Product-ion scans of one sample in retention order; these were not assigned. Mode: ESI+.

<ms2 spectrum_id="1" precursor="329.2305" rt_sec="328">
<Mz>97.064 99.078 109.102 135.081 137.131 139.073 141.102 149.133 155.102 167.104 173.159 175.153 177.163 186.120 209.116 227.057 250.199 251.196 268.268 277.208 278.158 295.260 309.244 310.153 311.179 311.227 312.190 329.229</Mz>
<I>12 19 11 12 14 16 16 17 17 10 13 14 10 11 13 15 12 11 13 18 12 12 11 11 13 12 11 100</I>
</ms2>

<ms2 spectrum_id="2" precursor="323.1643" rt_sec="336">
<Mz>107.050 131.083 133.066 146.069 147.080 151.077 152.082 155.031 161.063 174.060 175.072 176.082 177.087 183.082 185.094 189.091 191.149 227.089 230.133 235.070 259.175 268.103 269.116 281.111 305.168 307.190 321.203 323.165</Mz>
<I>15 6 11 7 6 20 5 5 7 5 12 24 10 5 6 5 6 5 7 4 4 6 8 5 4 10 11 100</I>
</ms2>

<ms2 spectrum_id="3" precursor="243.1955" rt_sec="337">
<Mz>97.099 99.074 101.058 106.135 109.094 121.100 123.115 127.110 128.081 130.127 147.119 153.111 156.137 164.149 169.120 171.114 179.185 203.060 206.114 207.097 207.136 207.173 209.783 225.190 227.200 230.034 232.077 243.194</Mz>
<I>30 30 31 27 35 28 27 33 39 30 36 32 28 31 29 34 35 30 32 27 34 31 28 32 31 44 27 100</I>
</ms2>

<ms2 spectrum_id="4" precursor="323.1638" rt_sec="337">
<Mz>85.067 107.051 114.094 123.048 133.063 144.044 151.074 161.060 176.084 177.087 183.100 186.109 190.102 196.096 201.099 202.101 205.108 208.128 269.114 278.211 281.120 288.241 295.169 307.191 321.128 321.167 321.204 323.166</Mz>
<I>10 23 10 11 24 11 29 14 46 11 10 9 13 20 10 13 9 9 17 16 10 10 11 9 11 15 11 100</I>
</ms2>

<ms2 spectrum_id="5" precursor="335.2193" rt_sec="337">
<Mz>89.059 123.117 125.095 134.089 148.122 151.095 155.085 163.130 163.155 167.037 175.111 184.075 194.118 195.131 219.134 235.170 239.135 241.091 255.214 271.098 275.202 288.255 292.112 307.201 309.663 314.665 333.201 335.219</Mz>
<I>7 3 3 3 4 5 4 4 4 3 3 4 4 3 5 4 4 3 4 3 5 3 4 3 5 3 9 100</I>
</ms2>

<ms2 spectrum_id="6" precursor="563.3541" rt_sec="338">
<Mz>99.078 125.092 131.068 153.087 155.112 166.101 191.121 192.109 211.136 251.131 254.097 277.178 279.132 319.194 333.204 336.220 363.184 397.264 445.258 447.271 459.306 465.265 505.315 527.368 528.324 560.343 561.339 563.352</Mz>
<I>14 9 8 13 14 8 9 10 8 10 9 10 10 9 8 12 9 9 9 20 10 10 10 10 9 14 69 100</I>
</ms2>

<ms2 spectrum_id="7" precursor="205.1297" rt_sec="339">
<Mz>101.060 111.082 120.068 123.079 130.087 131.052 135.120 138.076 139.075 144.104 149.089 151.960 157.023 163.071 163.094 163.127 178.118 179.121 181.090 182.117 186.158 187.060 189.074 189.163 190.106 194.107 197.244 205.131</Mz>
<I>16 13 22 9 15 17 11 10 5 13 17 8 17 13 13 14 42 19 16 21 10 13 13 13 23 14 3 100</I>
</ms2>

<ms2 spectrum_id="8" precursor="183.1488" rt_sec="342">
<Mz>95.048 95.084 99.084 105.033 109.107 121.063 123.045 125.061 129.091 136.086 139.112 141.959 143.008 147.074 149.057 149.096 154.060 155.076 155.109 156.139 157.145 159.963 162.006 165.162 168.067 169.079 180.097 183.149</Mz>
<I>24 23 19 73 31 19 28 39 20 16 13 38 15 14 10 19 18 23 24 100 22 14 17 17 20 25 16 67</I>
</ms2>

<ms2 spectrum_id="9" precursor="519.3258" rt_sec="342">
<Mz>167.106 183.137 184.078 207.098 211.136 223.098 235.132 237.190 240.269 257.136 267.162 278.201 308.192 315.190 317.171 361.201 361.245 412.718 475.269 484.324 500.308 501.319 503.340 516.278 517.307 517.379 517.794 519.328</Mz>
<I>16 15 20 16 11 11 11 12 66 10 12 14 13 13 14 12 14 10 11 14 14 18 12 11 59 19 14 100</I>
</ms2>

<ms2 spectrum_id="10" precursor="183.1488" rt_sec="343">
<Mz>95.053 100.087 105.032 107.083 109.069 123.051 123.077 123.117 125.055 125.878 137.089 137.134 139.112 140.045 141.096 141.959 142.949 155.073 155.102 156.138 157.105 157.144 157.958 159.966 165.091 166.096 170.060 183.150</Mz>
<I>9 2 17 13 13 11 10 9 6 5 10 13 10 11 11 8 9 11 12 100 4 10 2 10 27 16 8 37</I>
</ms2>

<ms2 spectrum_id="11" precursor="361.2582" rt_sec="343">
<Mz>87.042 97.101 105.036 107.090 124.083 125.096 127.113 143.106 145.096 151.114 155.110 181.125 201.148 204.138 217.144 218.144 220.156 226.092 227.131 234.099 251.171 261.168 312.686 338.074 343.246 344.256 344.744 353.174</Mz>
<I>15 16 18 21 16 31 23 15 15 15 35 15 55 15 34 18 15 18 26 18 18 16 17 17 100 18 20 20</I>
</ms2>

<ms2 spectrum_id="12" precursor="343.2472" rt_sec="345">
<Mz>87.048 109.103 114.092 151.112 151.147 153.133 155.106 173.120 191.105 195.078 208.142 209.162 221.019 232.207 245.099 249.149 271.216 272.160 287.196 303.152 309.216 309.276 324.238 325.240 327.197 341.194 341.258 343.246</Mz>
<I>56 53 52 49 49 49 53 46 45 45 44 47 49 54 64 58 48 49 47 48 49 66 48 58 47 48 100 78</I>
</ms2>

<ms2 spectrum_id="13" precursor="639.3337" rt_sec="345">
<Mz>119.091 125.099 127.118 161.132 171.105 179.111 189.123 228.132 230.119 245.144 267.162 277.110 319.198 327.226 333.168 381.225 391.193 395.241 399.234 441.239 605.357 607.375 636.368 636.377 637.357 637.396 637.724 639.335</Mz>
<I>13 13 14 14 15 13 22 18 15 13 19 17 13 14 16 13 15 17 16 15 14 14 15 14 42 21 14 100</I>
</ms2>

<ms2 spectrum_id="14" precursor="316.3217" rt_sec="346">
<Mz>83.085 95.084 97.100 106.088 109.099 140.112 149.061 151.108 161.136 167.144 169.126 179.179 182.111 195.139 209.030 225.040 245.224 263.237 279.231 280.233 281.248 296.297 297.239 298.202 298.311 299.258 300.259 316.321</Mz>
<I>3 3 9 2 3 2 5 2 4 2 3 4 3 2 2 3 3 9 7 3 13 3 3 3 3 7 3 100</I>
</ms2>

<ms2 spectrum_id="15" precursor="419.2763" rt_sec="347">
<Mz>93.067 97.101 102.102 105.077 109.063 112.084 122.034 174.136 221.019 229.140 260.122 260.173 263.244 267.155 310.139 324.176 333.179 355.127 371.167 375.145 385.266 399.247 401.258 403.217 403.249 417.227 417.256 419.274</Mz>
<I>5 5 5 6 5 5 5 5 5 5 6 5 5 5 5 5 5 6 5 4 5 5 7 5 6 10 20 100</I>
</ms2>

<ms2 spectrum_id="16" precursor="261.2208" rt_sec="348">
<Mz>109.101 123.082 131.068 139.035 147.113 150.052 151.118 159.116 165.088 172.127 173.133 177.162 186.120 201.161 202.064 203.119 203.178 204.183 206.168 208.145 209.157 220.148 225.152 227.159 229.104 240.083 243.208 261.217</Mz>
<I>30 36 24 24 26 29 31 24 23 25 26 27 29 26 26 24 39 24 30 29 29 23 29 52 24 30 44 100</I>
</ms2>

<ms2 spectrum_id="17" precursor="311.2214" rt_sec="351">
<Mz>95.051 99.042 105.070 107.082 125.059 125.099 133.099 151.110 155.104 165.162 167.068 167.111 181.129 193.161 194.134 207.140 238.140 245.070 270.153 275.201 277.219 280.145 282.168 293.211 294.211 295.226 309.205 311.218</Mz>
<I>37 40 40 52 37 50 38 37 57 43 41 37 36 45 65 73 36 47 37 84 49 57 36 83 44 100 39 76</I>
</ms2>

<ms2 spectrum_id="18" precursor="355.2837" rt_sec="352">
<Mz>99.044 99.081 109.105 111.049 124.121 125.136 135.118 138.128 147.118 149.131 162.055 184.072 191.146 200.088 206.091 245.228 261.221 262.066 263.235 264.244 295.192 296.255 325.990 332.189 335.256 337.233 337.274 355.282</Mz>
<I>33 48 31 29 36 30 32 44 30 34 37 33 30 30 29 54 44 32 55 47 30 46 31 30 31 37 66 100</I>
</ms2>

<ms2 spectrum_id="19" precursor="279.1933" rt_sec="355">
<Mz>92.057 93.069 121.100 135.118 137.130 141.132 147.119 149.025 149.137 153.125 163.117 184.071 192.140 196.060 199.147 203.142 203.182 206.122 211.061 218.090 219.081 232.103 243.186 245.180 247.148 257.161 263.201 279.193</Mz>
<I>12 14 10 25 10 12 9 16 13 10 9 16 12 10 9 9 14 11 9 9 8 10 10 9 13 11 15 100</I>
</ms2>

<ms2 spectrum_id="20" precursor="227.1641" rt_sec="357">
<Mz>85.064 91.051 93.071 105.069 109.103 123.081 123.119 125.048 127.074 127.111 138.099 145.075 145.101 149.096 151.107 154.020 155.100 170.078 173.136 175.142 183.103 187.114 191.108 209.127 209.152 210.161 216.102 227.167</Mz>
<I>46 51 66 63 59 100 51 46 78 71 48 50 55 46 85 51 45 58 44 48 47 48 45 66 81 46 56 77</I>
</ms2>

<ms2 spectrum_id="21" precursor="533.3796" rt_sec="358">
<Mz>109.061 113.099 121.091 125.095 139.117 151.101 163.145 175.147 223.098 227.125 239.126 255.144 265.141 273.148 275.172 307.266 311.173 317.173 329.275 349.266 420.256 441.757 514.368 517.236 530.308 531.289 531.366 533.381</Mz>
<I>7 11 9 11 7 6 7 9 11 7 8 7 7 7 7 7 13 12 7 6 11 7 10 8 7 10 43 100</I>
</ms2>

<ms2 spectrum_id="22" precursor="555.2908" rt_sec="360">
<Mz>89.060 123.084 125.095 143.108 165.167 171.083 173.131 193.121 195.147 207.105 227.127 246.137 267.153 291.190 313.278 314.279 335.196 366.227 499.338 521.342 535.328 537.295 538.348 539.343 552.370 553.279 553.331 555.293</Mz>
<I>67 49 64 68 42 44 72 84 47 42 79 57 73 100 100 67 42 44 61 52 87 61 63 70 54 42 51 75</I>
</ms2>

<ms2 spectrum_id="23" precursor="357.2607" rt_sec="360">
<Mz>105.077 137.127 145.101 148.117 149.096 161.132 191.099 193.075 193.104 195.133 200.127 211.145 231.218 247.089 258.176 263.228 279.127 280.238 296.296 297.303 314.188 321.249 335.196 337.269 340.290 355.256 355.287 357.262</Mz>
<I>17 13 15 14 20 13 14 15 17 18 17 15 17 14 15 20 16 17 18 14 14 13 18 13 17 15 20 100</I>
</ms2>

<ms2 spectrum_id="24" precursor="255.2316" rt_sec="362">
<Mz>85.102 95.086 97.068 97.102 111.115 113.096 121.099 122.105 125.097 129.091 135.116 139.112 141.167 143.106 149.132 153.127 163.147 167.142 172.097 173.156 181.157 185.153 195.173 219.210 220.212 237.186 237.221 255.229</Mz>
<I>34 24 21 32 22 22 31 21 34 40 29 62 26 27 40 26 26 20 34 19 31 27 21 90 27 30 100 68</I>
</ms2>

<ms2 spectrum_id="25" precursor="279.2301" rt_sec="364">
<Mz>81.068 93.070 96.091 99.078 109.101 121.107 125.061 125.135 135.081 137.066 145.100 149.019 153.096 155.105 158.105 165.129 184.075 195.069 203.181 205.164 207.142 221.024 221.057 244.297 245.149 261.220 270.143 279.231</Mz>
<I>56 36 33 35 39 42 46 42 39 42 39 39 35 36 37 38 39 42 46 36 42 35 37 44 39 68 39 100</I>
</ms2>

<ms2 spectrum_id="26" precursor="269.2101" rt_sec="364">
<Mz>95.045 95.088 97.102 119.085 123.079 129.097 133.100 135.113 137.138 151.147 163.122 186.110 193.161 193.190 203.020 209.153 210.077 217.195 223.209 225.214 227.164 235.205 240.166 250.132 251.105 251.199 252.202 269.208</Mz>
<I>26 26 34 30 32 34 28 27 26 30 31 26 32 26 26 27 29 60 35 26 27 72 32 26 33 100 28 58</I>
</ms2>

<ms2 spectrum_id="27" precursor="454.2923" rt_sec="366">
<Mz>107.085 109.103 122.062 140.118 149.101 179.066 179.108 185.131 189.049 196.126 206.088 248.156 249.149 267.152 278.218 313.274 314.280 336.219 339.717 380.272 424.194 435.317 436.282 436.316 437.291 445.199 452.309 454.291</Mz>
<I>21 17 17 16 17 19 18 16 17 16 17 16 17 16 17 100 37 21 17 17 16 21 34 16 29 16 32 87</I>
</ms2>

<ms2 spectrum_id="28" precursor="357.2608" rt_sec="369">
<Mz>99.080 105.046 106.086 111.080 123.042 125.061 129.088 147.112 161.136 167.099 172.093 187.114 222.119 226.164 227.137 238.232 245.228 253.213 269.243 312.094 315.180 333.190 335.187 339.253 341.237 355.180 355.280 357.263</Mz>
<I>19 21 19 20 22 23 18 22 20 21 19 21 20 21 22 20 25 18 21 22 18 24 21 45 23 19 47 100</I>
</ms2>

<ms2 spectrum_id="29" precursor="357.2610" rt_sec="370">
<Mz>93.068 111.042 123.117 125.130 126.090 147.119 149.135 153.094 157.120 161.135 171.093 173.044 175.074 179.042 186.090 187.135 219.211 263.228 296.289 299.126 321.279 339.252 339.283 340.293 341.254 355.240 355.279 357.260</Mz>
<I>13 8 10 14 10 11 8 9 16 15 8 8 9 9 11 9 14 9 11 8 8 9 14 11 8 15 12 100</I>
</ms2>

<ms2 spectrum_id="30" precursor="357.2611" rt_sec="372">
<Mz>95.088 97.099 107.085 121.100 135.120 167.066 171.122 183.116 192.951 197.079 214.142 229.131 234.120 237.187 263.240 265.232 285.114 287.149 295.219 297.238 306.237 320.218 329.215 331.226 337.286 355.285 355.315 357.261</Mz>
<I>5 8 10 5 5 5 5 5 4 5 5 5 5 4 5 6 5 6 6 7 4 5 6 5 6 14 5 100</I>
</ms2>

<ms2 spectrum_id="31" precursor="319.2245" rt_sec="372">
<Mz>91.051 95.084 117.067 121.100 140.003 158.138 165.093 175.145 177.023 185.101 187.149 192.074 208.119 209.104 211.165 233.075 235.216 241.140 271.207 272.206 283.090 293.234 301.210 302.226 305.055 317.210 317.301 319.224</Mz>
<I>7 8 8 7 8 10 8 7 6 7 7 6 7 6 8 8 7 7 9 7 7 9 17 13 6 9 6 100</I>
</ms2>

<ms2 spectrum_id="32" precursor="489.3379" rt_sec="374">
<Mz>93.068 119.086 121.102 122.111 138.099 147.052 150.137 178.120 185.138 192.082 200.116 201.161 217.155 223.128 225.112 227.128 231.115 231.136 309.275 336.179 453.320 454.327 455.352 469.321 470.320 487.280 487.341 489.339</Mz>
<I>13 8 18 8 8 8 10 8 9 11 9 10 8 8 10 16 9 11 9 8 17 11 8 13 9 15 21 100</I>
</ms2>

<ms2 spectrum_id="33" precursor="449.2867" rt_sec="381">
<Mz>95.090 97.069 107.086 122.109 123.046 125.095 149.154 159.122 161.092 162.130 171.124 173.108 174.102 175.111 177.150 185.131 186.095 187.100 221.196 223.113 277.191 279.207 289.143 294.219 314.118 413.349 447.275 449.287</Mz>
<I>5 5 6 4 4 4 4 6 4 4 4 4 5 4 5 4 4 5 4 4 4 4 4 5 4 5 6 100</I>
</ms2>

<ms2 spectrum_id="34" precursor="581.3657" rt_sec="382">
<Mz>87.040 109.098 149.035 151.116 168.118 169.084 211.085 213.163 239.235 265.109 267.160 283.157 297.244 305.215 331.204 357.298 359.209 400.304 417.258 485.355 502.372 543.399 563.368 578.328 578.367 579.317 579.353 581.365</Mz>
<I>14 10 7 7 6 8 7 9 9 7 10 7 10 7 7 7 8 8 7 14 15 7 13 8 7 13 16 100</I>
</ms2>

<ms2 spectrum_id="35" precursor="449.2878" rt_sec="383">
<Mz>109.101 124.114 138.131 142.057 143.108 163.079 175.150 178.096 179.116 228.067 273.158 288.204 295.260 300.155 305.135 320.656 365.144 397.240 403.166 407.312 411.328 415.299 419.182 420.187 433.386 447.263 447.673 449.286</Mz>
<I>10 5 5 6 7 5 6 7 7 6 5 5 5 5 6 5 11 6 6 5 5 6 6 8 6 6 6 100</I>
</ms2>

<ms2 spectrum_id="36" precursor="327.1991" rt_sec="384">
<Mz>81.072 85.100 91.056 93.071 119.085 121.100 123.082 123.110 124.118 153.091 155.063 155.146 161.130 163.114 183.049 193.128 194.159 229.116 236.153 251.203 255.176 258.144 269.207 283.264 306.167 308.270 309.203 327.199</Mz>
<I>43 44 82 41 45 43 47 41 43 40 50 45 69 40 41 48 43 43 43 47 40 48 45 67 72 57 57 100</I>
</ms2>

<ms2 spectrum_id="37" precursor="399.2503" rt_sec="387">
<Mz>98.983 99.044 121.102 127.119 133.081 167.073 171.101 171.135 191.179 199.073 209.101 225.071 227.140 237.162 266.194 293.214 299.161 309.275 314.249 340.182 349.277 363.281 366.307 380.338 381.316 383.280 397.296 399.256</Mz>
<I>29 31 26 34 26 24 26 26 24 57 24 23 29 26 26 28 60 27 26 24 24 29 29 33 49 33 28 100</I>
</ms2>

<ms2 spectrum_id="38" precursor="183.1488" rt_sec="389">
<Mz>95.086 99.046 119.091 123.080 124.087 131.081 133.170 139.084 141.958 147.124 151.091 155.071 156.138 157.140 159.971 164.065 165.092 166.083 167.076 169.084 183.147</Mz>
<I>13 23 22 19 17 19 10 21 28 37 29 11 82 22 18 19 37 18 31 23 100</I>
</ms2>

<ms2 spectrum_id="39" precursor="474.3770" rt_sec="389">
<Mz>95.049 107.086 109.098 142.059 143.103 151.079 165.089 175.108 204.138 217.196 227.201 236.148 237.154 257.158 260.183 324.656 327.270 349.040 399.152 441.308 454.327 455.367 456.364 457.364 464.164 471.338 472.331 474.378</Mz>
<I>8 8 9 9 8 15 18 8 9 8 23 58 13 10 9 8 9 8 9 11 8 10 21 17 8 12 12 100</I>
</ms2>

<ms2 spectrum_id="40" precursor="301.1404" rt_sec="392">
<Mz>94.065 107.071 109.103 121.102 147.118 149.137 160.998 161.063 165.106 171.101 183.100 188.094 194.157 211.069 219.991 221.231 228.166 247.120 259.138 264.242 266.255 282.260 283.239 285.208 285.239 290.155 291.929 301.141</Mz>
<I>4 4 4 5 5 4 4 5 5 5 4 4 4 4 4 5 4 5 5 4 8 8 4 4 6 5 5 100</I>
</ms2>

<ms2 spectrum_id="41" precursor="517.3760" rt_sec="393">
<Mz>87.049 121.063 125.096 127.169 128.079 171.100 171.122 175.105 181.088 187.075 193.108 193.127 197.084 227.130 228.133 245.139 249.185 291.997 301.130 311.258 313.240 321.172 379.203 455.359 481.351 499.365 515.364 517.378</Mz>
<I>9 10 12 9 10 12 9 14 9 9 10 10 15 33 12 17 13 10 9 29 10 9 9 10 43 22 39 100</I>
</ms2>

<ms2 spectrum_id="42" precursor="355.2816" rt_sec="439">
<Mz>86.060 86.106 99.063 99.119 100.083 107.083 109.098 125.057 135.116 141.094 147.083 159.125 185.131 219.021 225.128 231.212 234.079 235.186 258.010 295.089 307.261 331.302 332.307 335.305 337.204 337.701 338.339 355.283</Mz>
<I>3 3 3 3 2 2 2 2 2 3 2 2 2 2 2 3 2 2 3 3 3 5 6 2 2 2 2 100</I>
</ms2>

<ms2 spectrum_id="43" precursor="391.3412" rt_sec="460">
<Mz>85.099 89.060 103.074 104.078 107.070 109.078 123.117 133.086 149.024 151.098 157.103 165.169 169.084 183.210 195.123 197.227 211.157 224.150 227.240 241.251 285.279 303.169 334.297 341.173 351.778 368.723 375.291 391.341</Mz>
<I>27 64 30 17 15 16 24 51 18 25 17 19 21 15 56 17 19 18 27 16 27 16 16 17 22 21 16 100</I>
</ms2>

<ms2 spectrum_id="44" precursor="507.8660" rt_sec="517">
<Mz>89.059 102.068 133.086 139.150 144.076 151.091 151.157 177.108 205.144 210.114 221.140 232.130 233.136 254.139 275.212 286.220 311.294 314.256 373.210 380.280 467.346 468.355 471.340 482.270 499.356 499.854 505.384 507.863</Mz>
<I>40 19 39 16 34 16 16 21 16 44 23 15 16 44 16 16 29 17 64 20 100 25 16 18 95 46 15 44</I>
</ms2>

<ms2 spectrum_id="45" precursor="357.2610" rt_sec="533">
<Mz>91.981 98.069 107.071 123.055 135.118 147.117 161.109 185.158 189.096 199.093 217.202 221.163 235.180 253.214 255.131 263.164 295.099 303.290 312.324 319.304 338.341 339.336 353.735 353.956 355.210 355.283 355.326 357.261</Mz>
<I>2 2 2 3 2 3 2 2 2 2 3 3 2 3 2 2 3 3 3 2 3 2 2 2 2 18 3 100</I>
</ms2>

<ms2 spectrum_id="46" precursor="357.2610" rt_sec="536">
<Mz>99.085 125.090 186.790 191.091 196.078 214.194 215.097 225.137 233.229 294.212 321.325 329.170 337.200 338.337 342.121 355.194 355.286 355.356 357.261</Mz>
<I>4 1 1 3 2 1 5 4 5 5 3 3 4 2 2 2 13 3 100</I>
</ms2>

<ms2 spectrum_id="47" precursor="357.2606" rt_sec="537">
<Mz>78.996 79.056 97.073 107.085 118.061 172.096 199.096 209.196 215.022 225.155 240.231 241.147 247.167 269.180 283.254 290.135 303.297 315.162 320.268 323.239 331.103 338.220 338.322 339.343 355.239 355.280 355.330 357.260</Mz>
<I>2 4 3 2 3 3 2 3 3 2 2 2 3 3 3 2 3 2 2 3 2 2 2 3 3 13 2 100</I>
</ms2>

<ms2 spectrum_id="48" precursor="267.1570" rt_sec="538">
<Mz>99.115 101.060 166.065 172.094 181.061 186.113 186.145 187.114 189.126 194.076 208.088 208.137 209.115 210.221 216.798 224.115 226.096 226.149 232.150 234.851 246.193 249.147 250.150 264.087 267.157</Mz>
<I>3 7 4 12 3 28 4 4 2 4 3 4 3 5 3 3 2 3 3 2 1 7 4 4 100</I>
</ms2>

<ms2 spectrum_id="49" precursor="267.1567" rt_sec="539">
<Mz>100.080 101.059 141.122 156.048 172.096 173.099 173.979 186.114 186.144 187.120 195.080 208.108 208.226 209.121 214.119 221.102 221.125 223.030 224.088 225.110 228.235 249.146 265.141 265.171 267.157</Mz>
<I>6 6 3 3 14 3 3 27 3 8 3 2 1 4 2 4 3 3 3 5 3 6 4 3 100</I>
</ms2>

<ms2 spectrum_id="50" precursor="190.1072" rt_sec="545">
<Mz>87.044 88.048 88.078 108.061 113.033 130.089 131.088 132.103 147.953 149.079 161.107 171.106 171.986 174.099 177.081 190.109</Mz>
<I>92 14 12 15 10 50 13 11 13 13 14 16 14 13 13 100</I>
</ms2>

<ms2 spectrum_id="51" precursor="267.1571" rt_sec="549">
<Mz>87.042 101.058 167.099 169.123 171.114 172.098 174.170 186.112 187.116 194.085 195.119 199.001 200.130 208.093 209.113 213.121 218.993 225.152 227.083 231.151 231.173 249.149 250.155 251.168 251.836 252.158 265.137 267.157</Mz>
<I>1 8 3 5 5 10 3 49 3 4 5 5 2 5 4 4 3 2 5 5 3 12 9 4 2 3 5 100</I>
</ms2>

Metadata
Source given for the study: environmental samples
Acquired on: maXis
Material: house surface swab
Setting: houses along an urbanization gradient, Amazon
Dataset: Amazon urbanization - housing analysis
